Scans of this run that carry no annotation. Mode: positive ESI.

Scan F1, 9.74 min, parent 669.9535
133.085; 8500 | 165.126; 3813 | 190.121; 4563 | 257.082; 3562 |
266.159; 3625 | 322.752; 3750 | 323.187; 6747 | 331.710; 3938 |
333.273; 3750 | 336.232; 4875 | 358.237; 3000 | 360.214; 3750 |
422.263; 5185 | 545.298; 3437 | 601.364; 3938 | 607.423; 4499 |
608.430; 4250 | 649.315; 3188 | 651.273; 3686 | 659.863; 4375 |
661.943; 3625 | 662.437; 5751 | 667.301; 7563 | 667.426; 2812 |
667.512; 3374 | 667.990; 7563 | 668.285; 7748 | 669.956; 9999

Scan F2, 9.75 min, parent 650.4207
221.138; 485 | 223.092; 485 | 265.169; 528 | 335.219; 9999 |
336.221; 3308 | 337.226; 668 | 395.145; 677 | 463.296; 937 |
543.266; 1286 | 575.271; 745 | 633.403; 1296 | 634.415; 572 |
635.278; 471 | 647.422; 567 | 647.945; 1291 | 648.446; 2450 |
650.420; 4621

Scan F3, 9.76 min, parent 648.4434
335.219; 9999 | 336.221; 1987 | 337.224; 510 | 633.410; 512 |
648.449; 472

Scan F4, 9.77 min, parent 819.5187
153.058; 415 | 171.066; 931 | 227.128; 532 | 309.133; 495 |
361.233; 436 | 421.255; 9999 | 422.260; 2988 | 423.260; 1165 |
817.589; 564

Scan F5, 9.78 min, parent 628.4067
151.118; 622 | 177.113; 668 | 181.130; 742 | 233.170; 705 |
244.166; 1328 | 274.188; 604 | 302.716; 586 | 313.210; 1062 |
331.232; 851 | 335.219; 1025 | 447.295; 604 | 521.290; 1153 |
536.299; 641 | 537.229; 1044 | 552.260; 970 | 579.255; 1025 |
603.856; 586 | 608.281; 1273 | 617.921; 641 | 620.410; 787 |
624.284; 815 | 625.295; 5786 | 625.381; 732 | 625.927; 1493 |
626.294; 2372 | 626.356; 796 | 626.431; 2014 | 628.408; 9999

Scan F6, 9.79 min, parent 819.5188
153.055; 645 | 171.065; 1478 | 227.125; 942 | 255.123; 514 |
309.139; 451 | 353.165; 428 | 421.255; 9999 | 422.262; 2688 |
423.266; 936 | 504.329; 519 | 507.283; 525 | 817.607; 605

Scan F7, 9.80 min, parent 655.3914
168.988; 348 | 347.260; 559 | 401.264; 1741 | 402.273; 431 |
445.285; 338 | 463.302; 5942 | 464.304; 1030 | 465.309; 334 |
493.220; 334 | 501.221; 441 | 520.268; 373 | 543.268; 7245 |
544.271; 2314 | 545.263; 574 | 549.264; 363 | 575.261; 1874 |
575.331; 377 | 576.257; 623 | 603.258; 402 | 604.254; 407 |
617.266; 353 | 621.268; 377 | 635.290; 814 | 651.419; 839 |
651.929; 417 | 652.422; 461 | 653.293; 1618 | 655.395; 9999

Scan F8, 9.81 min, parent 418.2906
97.030; 953 | 97.066; 1739 | 107.047; 1689 | 125.060; 3545 |
126.061; 803 | 135.043; 1421 | 147.038; 953 | 149.022; 1338 |
153.055; 9999 | 154.058; 803 | 171.066; 4631 | 180.085; 1020 |
227.128; 7275 | 228.127; 1053 | 249.120; 752 | 309.127; 2507 |
310.848; 970 | 313.209; 719 | 327.221; 986 | 335.224; 736 |
338.764; 986 | 339.245; 870 | 340.262; 1003 | 359.697; 1053 |
361.230; 1472 | 416.275; 1271 | 416.399; 769 | 418.290; 6069

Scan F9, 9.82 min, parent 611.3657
335.222; 975 | 336.225; 960 | 419.277; 9999 | 420.280; 3054 |
421.281; 757 | 459.214; 1748 | 475.220; 1110 | 476.218; 1095 |
486.204; 818 | 494.268; 832 | 499.242; 9750 | 500.244; 2430 |
501.249; 983 | 503.241; 1208 | 504.223; 960 | 504.251; 675 |
515.241; 1643 | 521.253; 720 | 523.220; 1088 | 531.246; 1553 |
550.253; 2123 | 559.236; 1148 | 560.227; 795 | 591.256; 1958 |
608.254; 698 | 608.374; 832 | 609.267; 7050 | 611.364; 8080

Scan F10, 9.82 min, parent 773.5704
151.076; 456 | 184.078; 715 | 201.157; 456 | 335.225; 511 |
375.258; 590 | 381.187; 432 | 421.257; 590 | 461.284; 699 |
462.304; 330 | 463.324; 432 | 727.443; 338 | 773.573; 9999

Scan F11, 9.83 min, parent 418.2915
116.052; 1398 | 119.090; 1244 | 125.060; 1965 | 133.092; 1266 |
135.045; 2795 | 153.055; 4213 | 171.066; 3842 | 202.134; 1266 |
227.127; 5478 | 254.144; 1244 | 304.073; 1528 | 321.249; 2052 |
361.233; 1398 | 406.802; 1398 | 415.394; 895 | 416.277; 5961 |
416.339; 1070 | 416.393; 1943 | 418.295; 9999

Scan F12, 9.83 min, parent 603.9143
102.068; 3018 | 133.086; 3630 | 155.101; 2500 | 169.021; 3112 |
199.128; 2688 | 248.833; 2688 | 261.119; 2782 | 264.268; 3348 |
274.195; 2830 | 287.184; 2875 | 293.179; 2545 | 335.220; 4810 |
369.713; 2735 | 377.222; 2640 | 409.267; 2735 | 455.238; 2405 |
469.274; 3112 | 483.678; 2688 | 487.236; 3018 | 539.186; 3300 |
543.374; 2405 | 546.337; 2358 | 589.241; 5140 | 589.381; 2830 |
590.242; 2545 | 595.395; 2923 | 601.288; 2875 | 603.917; 9999

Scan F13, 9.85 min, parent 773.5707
227.180; 276 | 335.223; 457 | 399.208; 191 | 418.309; 233 |
422.276; 248 | 461.282; 267 | 462.317; 391 | 463.324; 219 |
770.482; 491 | 770.569; 224 | 771.484; 319 | 771.571; 305 |
773.576; 9999

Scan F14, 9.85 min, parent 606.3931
133.086; 746 | 144.075; 746 | 150.063; 541 | 156.089; 510 |
163.073; 449 | 165.089; 838 | 182.084; 807 | 194.045; 449 |
226.117; 472 | 254.145; 464 | 284.123; 495 | 335.214; 952 |
351.117; 525 | 377.142; 518 | 419.280; 586 | 478.300; 510 |
488.234; 442 | 492.248; 480 | 499.247; 1584 | 522.389; 807 |
531.231; 815 | 544.371; 670 | 589.390; 868 | 603.324; 495 |
603.399; 1295 | 603.913; 2438 | 604.414; 2278 | 606.394; 9999

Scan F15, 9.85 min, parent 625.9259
125.096; 1202 | 133.086; 1730 | 149.124; 1286 | 166.092; 1983 |
175.152; 1350 | 300.163; 1266 | 300.718; 1224 | 302.209; 1836 |
319.250; 1244 | 328.751; 1266 | 335.232; 1983 | 352.335; 1393 |
357.250; 1202 | 402.797; 1244 | 415.253; 1202 | 617.420; 1793 |
617.917; 1371 | 618.421; 1688 | 622.273; 1329 | 622.368; 1456 |
623.249; 2636 | 623.284; 5673 | 623.359; 1286 | 623.388; 2700 |
623.456; 1625 | 623.955; 2173 | 624.256; 2827 | 625.927; 9999

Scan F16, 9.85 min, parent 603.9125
133.087; 7663 | 147.074; 2681 | 166.092; 2766 | 177.112; 5322 |
190.136; 2638 | 221.138; 5191 | 245.204; 2766 | 289.242; 2980 |
291.122; 3405 | 335.217; 5403 | 341.199; 2468 | 347.132; 2468 |
353.212; 2638 | 409.269; 5063 | 432.255; 2852 | 443.324; 2553 |
494.297; 2596 | 494.802; 2725 | 495.804; 2553 | 521.373; 3065 |
543.376; 4384 | 544.389; 2766 | 589.378; 3106 | 595.400; 5362 |
595.913; 4468 | 596.402; 2596 | 601.428; 2893 | 603.920; 9999

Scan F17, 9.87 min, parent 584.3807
117.093; 717 | 121.104; 487 | 124.081; 453 | 166.091; 440 |
169.027; 541 | 190.120; 528 | 243.153; 893 | 276.158; 839 |
280.151; 440 | 287.223; 440 | 313.317; 602 | 335.227; 446 |
336.210; 420 | 421.253; 765 | 430.772; 433 | 473.814; 446 |
477.252; 426 | 477.553; 413 | 527.288; 426 | 573.390; 487 |
573.894; 541 | 574.887; 616 | 581.369; 528 | 581.418; 521 |
581.906; 1881 | 582.285; 534 | 582.406; 1326 | 584.381; 9999

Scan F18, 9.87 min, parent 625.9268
124.080; 2680 | 133.083; 2849 | 144.080; 3352 | 173.133; 2514 |
188.100; 3798 | 190.120; 3183 | 205.202; 3630 | 215.146; 4301 |
300.223; 3127 | 311.253; 2793 | 335.214; 4357 | 337.324; 2905 |
341.118; 2680 | 440.055; 3408 | 447.288; 2571 | 548.233; 4077 |
573.235; 2571 | 595.917; 2961 | 613.311; 4077 | 618.365; 3296 |
622.276; 9999 | 622.407; 2793 | 623.276; 5810 | 623.362; 5698 |
623.427; 3798 | 624.278; 5698 | 624.356; 2737 | 625.933; 9662

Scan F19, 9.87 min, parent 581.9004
105.066; 1686 | 124.084; 1919 | 133.084; 4853 | 177.118; 3110 |
199.117; 1686 | 221.140; 4360 | 224.144; 1656 | 226.131; 1540 |
236.155; 1802 | 250.256; 1656 | 269.145; 2093 | 284.180; 1656 |
313.306; 3227 | 333.193; 1540 | 333.768; 1686 | 335.228; 1889 |
356.161; 1686 | 357.337; 1976 | 421.241; 2761 | 508.348; 1774 |
521.378; 3430 | 522.392; 1686 | 547.326; 2035 | 571.413; 1686 |
573.384; 4882 | 573.895; 2239 | 579.314; 3779 | 581.901; 9999

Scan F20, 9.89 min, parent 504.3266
107.048; 423 | 145.102; 334 | 147.115; 252 | 163.109; 724 |
179.068; 358 | 181.124; 358 | 181.142; 391 | 190.121; 1433 |
208.134; 851 | 234.115; 269 | 236.127; 558 | 237.122; 260 |
239.090; 496 | 249.112; 537 | 254.138; 326 | 263.066; 338 |
272.124; 326 | 275.101; 281 | 278.171; 309 | 305.165; 265 |
324.219; 265 | 332.188; 793 | 388.233; 277 | 392.208; 277 |
444.301; 387 | 447.267; 260 | 502.313; 1705 | 504.330; 9999

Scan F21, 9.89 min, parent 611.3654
89.035; 344 | 109.060; 323 | 146.979; 540 | 157.109; 413 |
192.030; 344 | 198.147; 312 | 235.036; 397 | 242.008; 334 |
251.094; 450 | 285.157; 334 | 413.135; 360 | 419.163; 366 |
419.276; 5527 | 420.279; 1806 | 437.297; 387 | 481.233; 366 |
494.138; 402 | 499.244; 5620 | 499.308; 657 | 500.245; 1377 |
501.249; 508 | 531.267; 456 | 548.239; 339 | 591.260; 355 |
608.271; 381 | 609.273; 890 | 609.379; 424 | 611.369; 9999

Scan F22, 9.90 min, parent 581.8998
105.070; 1983 | 117.100; 1576 | 133.086; 3886 | 146.099; 1848 |
183.115; 1413 | 189.109; 1603 | 190.124; 2038 | 221.134; 2771 |
234.145; 1631 | 243.151; 1576 | 244.162; 1603 | 293.291; 1603 |
309.194; 2282 | 311.162; 2690 | 333.259; 1902 | 336.218; 2282 |
353.230; 1631 | 357.347; 2309 | 391.249; 1902 | 421.253; 3886 |
473.285; 1576 | 521.388; 4729 | 522.400; 1875 | 571.415; 2527 |
573.388; 2553 | 573.895; 3423 | 579.451; 2854 | 581.906; 9999

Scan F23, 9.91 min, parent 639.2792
393.080; 593 | 422.241; 414 | 451.210; 1455 | 452.214; 539 |
465.230; 761 | 466.235; 1111 | 467.239; 428 | 492.210; 929 |
493.261; 886 | 494.263; 1051 | 495.266; 377 | 503.243; 1296 |
504.247; 435 | 521.252; 1240 | 522.259; 562 | 523.229; 684 |
537.247; 923 | 538.255; 4111 | 539.260; 1115 | 540.265; 435 |
547.232; 976 | 548.238; 458 | 551.226; 414 | 565.245; 1731 |
566.245; 1152 | 567.256; 394 | 636.399; 455 | 639.279; 9999

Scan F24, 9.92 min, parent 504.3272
106.065; 293 | 135.111; 437 | 162.128; 243 | 163.112; 348 |
181.134; 248 | 182.124; 373 | 190.123; 517 | 206.125; 353 |
208.127; 412 | 210.126; 283 | 216.101; 571 | 218.121; 388 |
223.102; 507 | 236.123; 655 | 252.138; 303 | 287.253; 293 |
302.144; 298 | 313.163; 243 | 332.179; 263 | 333.197; 253 |
390.189; 402 | 392.203; 432 | 442.371; 363 | 443.371; 278 |
444.307; 730 | 501.363; 313 | 502.315; 1723 | 504.329; 9999

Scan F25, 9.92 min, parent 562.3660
112.139; 331 | 133.082; 486 | 155.103; 337 | 157.087; 371 |
167.090; 360 | 177.110; 520 | 199.124; 297 | 210.115; 549 |
221.137; 880 | 243.154; 309 | 265.169; 343 | 313.303; 331 |
317.187; 366 | 322.241; 326 | 322.756; 406 | 333.181; 348 |
357.344; 309 | 371.178; 309 | 375.263; 309 | 439.254; 486 |
455.220; 360 | 551.374; 863 | 551.878; 1285 | 552.385; 406 |
559.390; 406 | 559.890; 2331 | 560.391; 2510 | 562.369; 9999

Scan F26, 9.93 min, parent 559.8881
102.066; 1329 | 117.094; 1210 | 133.085; 2440 | 166.089; 1131 |
177.116; 1290 | 188.098; 2221 | 221.148; 1507 | 225.254; 1131 |
254.141; 1111 | 265.164; 1666 | 269.296; 1190 | 298.178; 1329 |
322.240; 1528 | 342.699; 1250 | 344.258; 1885 | 347.258; 1488 |
375.230; 1666 | 397.231; 1150 | 419.277; 1150 | 439.254; 2817 |
480.311; 1150 | 548.895; 1766 | 549.394; 1548 | 551.372; 7997 |
552.889; 1230 | 557.423; 1548 | 557.915; 1687 | 559.889; 9999

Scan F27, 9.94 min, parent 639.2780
337.023; 1025 | 421.236; 429 | 451.212; 1506 | 452.213; 695 |
465.225; 784 | 466.236; 1437 | 467.234; 467 | 491.213; 387 |
492.218; 601 | 493.254; 963 | 494.263; 613 | 495.268; 543 |
503.239; 945 | 504.248; 558 | 521.254; 1179 | 522.257; 652 |
523.231; 385 | 524.226; 410 | 538.254; 2822 | 539.261; 1206 |
547.234; 484 | 548.244; 419 | 565.238; 1667 | 566.247; 1033 |
582.245; 432 | 595.274; 380 | 637.306; 759 | 639.280; 9999

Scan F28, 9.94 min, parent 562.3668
133.086; 787 | 144.082; 336 | 146.097; 278 | 155.099; 278 |
161.101; 274 | 166.087; 504 | 177.113; 667 | 188.098; 360 |
199.121; 298 | 243.149; 466 | 254.142; 302 | 267.722; 274 |
278.135; 283 | 287.184; 293 | 298.157; 274 | 307.198; 302 |
347.243; 278 | 377.211; 557 | 419.230; 288 | 450.274; 480 |
521.380; 317 | 551.383; 254 | 551.883; 826 | 559.371; 600 |
559.424; 302 | 559.889; 1056 | 560.387; 1550 | 562.369; 9999

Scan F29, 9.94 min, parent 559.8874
109.101; 1809 | 124.077; 1872 | 133.082; 4570 | 144.077; 1841 |
155.102; 2285 | 168.104; 1841 | 177.108; 3967 | 188.107; 1904 |
190.121; 1587 | 221.167; 1904 | 233.140; 1809 | 254.144; 2920 |
260.736; 1841 | 265.161; 6699 | 276.162; 1555 | 366.263; 1587 |
404.786; 1872 | 439.249; 2983 | 439.763; 1936 | 521.820; 1841 |
541.918; 1841 | 548.903; 1460 | 549.414; 2095 | 551.375; 4411 |
551.880; 2729 | 552.867; 1999 | 557.924; 2031 | 559.892; 9999

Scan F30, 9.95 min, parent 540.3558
124.084; 584 | 133.085; 687 | 157.060; 489 | 166.086; 558 |
221.146; 1150 | 225.083; 498 | 243.155; 961 | 265.150; 995 |
265.176; 584 | 266.162; 446 | 313.318; 524 | 340.281; 524 |
373.241; 652 | 377.217; 721 | 408.219; 729 | 417.236; 669 |
417.735; 412 | 428.768; 420 | 529.361; 953 | 529.860; 764 |
529.957; 489 | 530.357; 841 | 537.267; 438 | 537.343; 1742 |
537.874; 1905 | 538.271; 1656 | 538.372; 2988 | 540.354; 9999

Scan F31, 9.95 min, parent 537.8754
97.103; 3322 | 133.085; 3388 | 177.112; 6611 | 197.002; 1993 |
199.122; 8837 | 221.141; 2491 | 232.131; 1960 | 237.065; 1727 |
254.141; 3554 | 276.154; 4052 | 287.170; 1661 | 309.179; 2192 |
313.299; 2458 | 344.249; 1860 | 373.236; 2824 | 415.253; 1927 |
428.262; 1628 | 428.767; 1694 | 437.274; 1893 | 523.313; 1827 |
526.871; 1893 | 527.389; 3388 | 529.360; 5878 | 529.864; 2990 |
535.322; 9999 | 535.404; 3488 | 536.326; 2392 | 537.876; 3855

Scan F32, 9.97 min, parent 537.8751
73.108; 1313 | 109.104; 1291 | 124.086; 1422 | 133.084; 2998 |
177.112; 1554 | 199.128; 2319 | 221.137; 2035 | 233.084; 1794 |
243.156; 3501 | 265.163; 2231 | 289.245; 1356 | 313.308; 1488 |
382.693; 1532 | 395.217; 1400 | 417.239; 1860 | 417.751; 1400 |
428.268; 1291 | 428.766; 1334 | 479.382; 1313 | 520.464; 1334 |
526.888; 1947 | 527.401; 1838 | 529.372; 3676 | 529.867; 4355 |
530.374; 1947 | 535.272; 2407 | 535.323; 4924 | 537.875; 9999

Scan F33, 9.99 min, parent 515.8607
102.066; 2824 | 133.084; 3318 | 139.082; 2556 | 174.077; 3183 |
177.108; 2600 | 199.131; 2871 | 210.121; 3049 | 211.054; 7397 |
213.074; 9999 | 221.136; 3767 | 243.160; 3452 | 289.259; 3005 |
317.699; 2690 | 325.204; 2871 | 340.219; 3049 | 343.211; 2466 |
366.278; 2915 | 373.225; 2871 | 395.222; 5200 | 410.304; 2600 |
413.270; 3139 | 443.291; 3093 | 481.267; 2915 | 495.398; 3767 |
507.298; 3093 | 507.350; 7446 | 507.852; 4304 | 515.859; 8295

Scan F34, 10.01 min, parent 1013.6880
133.082; 742 | 272.216; 769 | 502.312; 540 | 504.329; 890 |
535.402; 1903 | 538.353; 769 | 590.348; 945 | 593.277; 526 |
604.399; 607 | 621.373; 567 | 633.339; 607 | 692.405; 553 |
1013.694; 9999

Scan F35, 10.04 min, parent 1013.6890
133.093; 415 | 373.904; 681 | 517.346; 711 | 535.381; 434 |
537.350; 671 | 589.315; 454 | 604.392; 651 | 633.916; 641 |
1009.740; 612 | 1010.741; 760 | 1013.693; 9999

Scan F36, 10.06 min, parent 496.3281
105.069; 593 | 124.080; 680 | 133.086; 732 | 133.099; 710 |
174.127; 519 | 177.111; 1156 | 178.086; 541 | 179.116; 549 |
188.102; 1398 | 190.128; 739 | 192.106; 710 | 199.126; 739 |
221.138; 615 | 225.125; 615 | 248.128; 600 | 267.137; 512 |
299.199; 527 | 322.206; 644 | 335.219; 987 | 373.217; 863 |
373.720; 768 | 374.327; 549 | 485.339; 717 | 485.840; 1053 |
493.412; 556 | 494.344; 556 | 494.567; 1039 | 496.330; 9999

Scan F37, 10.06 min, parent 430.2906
125.022; 752 | 156.082; 765 | 271.212; 778 | 318.163; 532 |
373.286; 545 | 393.371; 610 | 397.228; 765 | 411.365; 493 |
427.310; 493 | 430.292; 9999

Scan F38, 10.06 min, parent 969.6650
133.086; 1074 | 422.768; 666 | 456.338; 452 | 480.336; 599 |
491.087; 497 | 502.329; 723 | 504.340; 1627 | 516.331; 463 |
533.248; 452 | 567.339; 1096 | 589.346; 565 | 590.316; 542 |
640.408; 497 | 645.259; 678 | 646.258; 429 | 798.738; 689 |
829.406; 441 | 965.717; 655 | 966.702; 633 | 967.569; 531 |
967.662; 655 | 967.735; 441 | 969.669; 9999

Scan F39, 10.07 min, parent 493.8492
133.086; 3122 | 146.094; 2607 | 149.023; 5102 | 168.107; 1863 |
177.110; 3266 | 199.126; 2578 | 218.149; 2778 | 232.131; 3725 |
243.153; 1776 | 248.127; 2120 | 266.142; 4699 | 287.189; 2005 |
290.254; 2263 | 299.122; 1776 | 313.300; 2464 | 322.207; 2778 |
346.315; 2578 | 373.210; 2522 | 419.023; 2206 | 420.027; 1805 |
426.276; 1920 | 485.333; 3925 | 485.839; 3925 | 491.081; 9999 |
491.332; 2035 | 491.366; 2464 | 492.079; 3640 | 493.851; 3725

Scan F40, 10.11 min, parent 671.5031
142.869; 70 | 186.134; 67 | 242.160; 103 | 305.173; 90 |
313.181; 70 | 315.207; 64 | 324.175; 64 | 332.179; 111 |
361.212; 95 | 364.762; 67 | 388.240; 98 | 427.349; 63 |
430.279; 88 | 448.215; 70 | 468.335; 69 | 477.314; 65 |
479.322; 63 | 489.517; 76 | 557.289; 80 | 576.256; 86 |
639.481; 79 | 640.467; 85 | 640.502; 71 | 668.205; 62 |
669.290; 164 | 669.414; 207 | 669.496; 95 | 671.506; 9999

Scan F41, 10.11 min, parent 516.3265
147.119; 311 | 149.058; 294 | 152.151; 240 | 157.101; 240 |
173.083; 341 | 174.128; 329 | 175.111; 471 | 176.109; 282 |
202.124; 964 | 203.101; 276 | 220.133; 279 | 221.127; 249 |
229.071; 302 | 230.118; 397 | 239.236; 863 | 248.128; 908 |
249.135; 403 | 257.246; 860 | 258.253; 359 | 266.137; 635 |
276.156; 246 | 344.183; 412 | 345.184; 240 | 404.199; 338 |
405.215; 365 | 456.309; 471 | 457.310; 320 | 516.329; 9999

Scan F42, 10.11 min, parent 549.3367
161.060; 245 | 179.072; 249 | 189.055; 476 | 190.123; 433 |
207.065; 394 | 217.121; 507 | 225.078; 447 | 258.146; 628 |
265.070; 504 | 276.157; 415 | 307.095; 1161 | 308.097; 415 |
309.099; 458 | 322.174; 284 | 325.088; 309 | 377.196; 682 |
378.203; 337 | 378.227; 476 | 395.210; 579 | 433.230; 295 |
434.234; 685 | 435.236; 270 | 437.217; 504 | 490.313; 376 |
546.369; 359 | 547.344; 430 | 547.375; 401 | 549.340; 9999

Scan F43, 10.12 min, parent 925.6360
209.155; 334 | 248.130; 334 | 456.296; 270 | 464.302; 270 |
485.291; 469 | 493.365; 417 | 494.383; 434 | 516.327; 3257 |
517.339; 821 | 518.334; 528 | 523.318; 469 | 533.256; 440 |
535.332; 352 | 545.306; 352 | 545.367; 270 | 549.338; 727 |
593.213; 563 | 613.759; 364 | 640.518; 334 | 908.730; 411 |
921.685; 487 | 922.008; 4184 | 922.539; 405 | 922.693; 974 |
923.007; 1543 | 923.631; 323 | 924.000; 734 | 925.640; 9999

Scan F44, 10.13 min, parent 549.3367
121.063; 518 | 133.063; 267 | 148.076; 255 | 161.057; 313 |
179.070; 393 | 189.054; 261 | 189.126; 237 | 207.063; 346 |
217.122; 267 | 225.074; 1028 | 226.076; 249 | 258.147; 352 |
276.158; 352 | 307.091; 513 | 308.098; 507 | 325.089; 310 |
377.191; 1049 | 378.208; 237 | 434.238; 773 | 435.234; 352 |
437.214; 483 | 437.254; 352 | 438.218; 378 | 489.316; 747 |
490.324; 237 | 546.375; 606 | 547.377; 709 | 549.339; 9999

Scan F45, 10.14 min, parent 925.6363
165.125; 251 | 243.091; 298 | 304.712; 282 | 404.219; 245 |
430.300; 334 | 456.305; 549 | 485.288; 705 | 486.276; 282 |
486.311; 407 | 494.380; 329 | 516.329; 1640 | 517.343; 663 |
518.351; 622 | 523.333; 287 | 533.237; 334 | 551.352; 287 |
589.328; 512 | 610.270; 355 | 651.247; 235 | 667.311; 292 |
678.218; 298 | 886.927; 298 | 921.684; 846 | 922.009; 3088 |
922.694; 616 | 923.010; 987 | 924.010; 334 | 925.643; 9999

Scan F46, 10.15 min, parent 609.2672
146.979; 859 | 165.092; 663 | 251.093; 1197 | 308.151; 669 |
419.276; 5161 | 420.280; 1853 | 421.273; 710 | 463.219; 622 |
477.232; 1385 | 478.234; 892 | 492.262; 690 | 499.241; 7743 |
500.244; 811 | 521.220; 1008 | 522.268; 602 | 536.237; 588 |
550.254; 2927 | 551.260; 2367 | 552.263; 690 | 564.156; 3198 |
565.160; 1142 | 566.156; 2015 | 567.156; 804 | 571.356; 649 |
582.165; 1203 | 584.161; 1203 | 607.254; 1595 | 609.272; 9999

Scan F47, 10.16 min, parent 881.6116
148.092; 364 | 184.069; 247 | 185.056; 314 | 190.122; 277 |
383.300; 234 | 411.173; 265 | 445.281; 290 | 447.347; 419 |
463.307; 758 | 489.347; 271 | 493.383; 345 | 494.384; 530 |
495.396; 253 | 523.326; 240 | 533.259; 413 | 549.328; 345 |
614.437; 265 | 627.334; 401 | 657.828; 413 | 723.858; 290 |
876.679; 259 | 877.651; 974 | 878.664; 438 | 879.591; 401 |
879.702; 234 | 881.615; 9999

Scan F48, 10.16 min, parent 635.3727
169.027; 497 | 205.087; 749 | 223.098; 616 | 246.148; 637 |
247.208; 679 | 251.090; 994 | 269.099; 539 | 291.086; 868 |
313.211; 846 | 333.098; 588 | 348.146; 602 | 351.103; 644 |
419.277; 846 | 460.266; 735 | 463.229; 2499 | 465.302; 511 |
521.221; 665 | 521.275; 539 | 522.288; 518 | 572.390; 861 |
575.357; 1462 | 576.386; 567 | 632.145; 1687 | 632.419; 2386 |
633.144; 1651 | 633.350; 5102 | 633.408; 2680 | 635.380; 9999

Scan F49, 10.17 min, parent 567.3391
146.984; 679 | 177.997; 541 | 375.251; 9999 | 376.254; 2861 |
377.258; 637 | 437.208; 425 | 455.218; 7821 | 456.219; 2279 |
565.354; 624 | 565.405; 507 | 567.343; 9784

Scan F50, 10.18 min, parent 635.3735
187.070; 488 | 205.087; 1036 | 233.086; 613 | 249.115; 566 |
251.091; 1149 | 313.205; 697 | 348.140; 584 | 351.106; 959 |
395.143; 482 | 403.212; 1054 | 423.195; 596 | 460.267; 857 |
463.228; 1667 | 506.358; 530 | 521.289; 721 | 522.280; 732 |
523.256; 816 | 551.443; 792 | 572.388; 524 | 575.356; 1179 |
576.358; 494 | 632.142; 3012 | 632.410; 2842 | 633.149; 2376 |
633.270; 494 | 633.348; 4882 | 633.416; 2502 | 635.377; 9999

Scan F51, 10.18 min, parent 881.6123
133.083; 289 | 383.307; 269 | 430.317; 467 | 431.350; 289 |
463.304; 366 | 464.304; 274 | 493.368; 619 | 516.325; 756 |
523.329; 203 | 549.340; 315 | 603.262; 350 | 624.334; 289 |
627.328; 366 | 628.351; 193 | 630.379; 244 | 635.269; 305 |
837.438; 233 | 869.539; 300 | 877.522; 452 | 877.663; 497 |
878.428; 340 | 878.523; 193 | 878.662; 507 | 879.407; 223 |
879.536; 203 | 879.649; 289 | 881.618; 9999

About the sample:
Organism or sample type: Cyanobacteria
Acquired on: maXis
Preparation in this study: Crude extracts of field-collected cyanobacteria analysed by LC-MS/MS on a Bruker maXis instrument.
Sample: method: maXis LC-MS/MS; material: field-collected marine cyanobacteria crude extract
Title: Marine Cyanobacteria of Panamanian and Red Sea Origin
